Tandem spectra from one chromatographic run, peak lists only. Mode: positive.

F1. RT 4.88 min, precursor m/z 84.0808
84.0445(100),84.0809(50),84.3291(1).

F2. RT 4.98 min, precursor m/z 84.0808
84.0445(100),84.0809(58).

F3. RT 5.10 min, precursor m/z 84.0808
84.0445(100),84.0557(13),84.0809(66).

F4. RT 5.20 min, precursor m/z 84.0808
75.3799(2),84.0809(100).

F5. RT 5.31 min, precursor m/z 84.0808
84.0446(100),84.0556(18),84.0810(70).

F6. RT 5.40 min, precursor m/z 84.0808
84.0446(100),84.0555(15),84.0809(62).

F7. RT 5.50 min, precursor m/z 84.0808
84.0445(100),84.0555(17),84.0809(63).

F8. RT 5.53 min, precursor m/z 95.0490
93.0700(2),95.0492(100).

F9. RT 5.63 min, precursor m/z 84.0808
75.8680(3),84.0809(100).

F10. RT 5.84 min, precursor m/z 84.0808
80.0243(3),84.0809(100).

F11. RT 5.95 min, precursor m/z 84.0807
76.0239(3),84.0809(100).

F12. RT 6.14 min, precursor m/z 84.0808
84.0445(100),84.0555(28),84.0808(74).

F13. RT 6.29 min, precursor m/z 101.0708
101.0346(28),101.0709(100),101.1078(8),101.1152(5).

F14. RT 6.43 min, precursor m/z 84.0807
83.2792(2),84.0444(100),84.0556(31),84.0808(88).

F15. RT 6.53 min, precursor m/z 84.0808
84.0445(69),84.0557(31),84.0637(17),84.0809(100).

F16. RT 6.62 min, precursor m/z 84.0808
84.0445(63),84.0557(33),84.0638(14),84.0808(100).

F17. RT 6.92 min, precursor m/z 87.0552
87.0553(100),87.0631(17),87.0919(11),87.0993(2).

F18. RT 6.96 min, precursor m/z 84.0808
84.0445(37),84.0556(29),84.0636(20),84.0809(100).

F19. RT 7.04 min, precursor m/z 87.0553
87.0553(100),87.0630(13),87.0916(12),87.1000(2).

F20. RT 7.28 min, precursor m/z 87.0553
87.0553(100),87.0635(15),87.0918(15),87.0999(3).

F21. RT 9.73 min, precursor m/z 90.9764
84.9460(8),88.0043(100),89.0020(17).

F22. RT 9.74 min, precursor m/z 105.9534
79.0544(26),88.0507(41),88.0757(63),91.8714(22),105.9537(100).

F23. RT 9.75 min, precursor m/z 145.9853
76.9331(4),77.9410(10),86.9411(3),95.9514(6),100.1120(10),100.9568(11),101.1154(21),103.9555(10),104.9520(7),104.9590(8),116.9517(23),116.9721(2),117.9594(15),118.9673(100),119.9754(6),121.9661(72),122.9624(8),122.9705(52),134.9621(18),135.9700(5),141.9835(5),145.9868(4).

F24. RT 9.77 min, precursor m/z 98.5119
77.9988(10),81.0448(5),82.0653(4),83.1086(2),87.0040(100),90.9476(34),96.0091(5).

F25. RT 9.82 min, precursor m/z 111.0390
77.9988(4),78.9986(3),79.0180(8),83.0605(3),87.0041(36),88.0042(100),90.9476(4),94.0287(3),97.0095(44),99.0136(5).

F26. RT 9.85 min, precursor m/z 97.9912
77.9989(10),86.0064(5),87.0041(100),90.9477(28),96.0093(7).

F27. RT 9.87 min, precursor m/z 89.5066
77.9989(10),87.0041(100).

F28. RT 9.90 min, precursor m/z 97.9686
77.9989(10),86.0064(11),87.0041(100),90.9477(35),96.0093(7).

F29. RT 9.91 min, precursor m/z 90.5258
79.0180(100),84.9455(3),88.0041(23),88.0231(32).

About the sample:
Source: Homo sapiens
Instrument: Q Exactive
Run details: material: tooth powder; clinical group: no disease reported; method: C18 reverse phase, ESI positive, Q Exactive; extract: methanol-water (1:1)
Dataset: phase2 1000 teeth
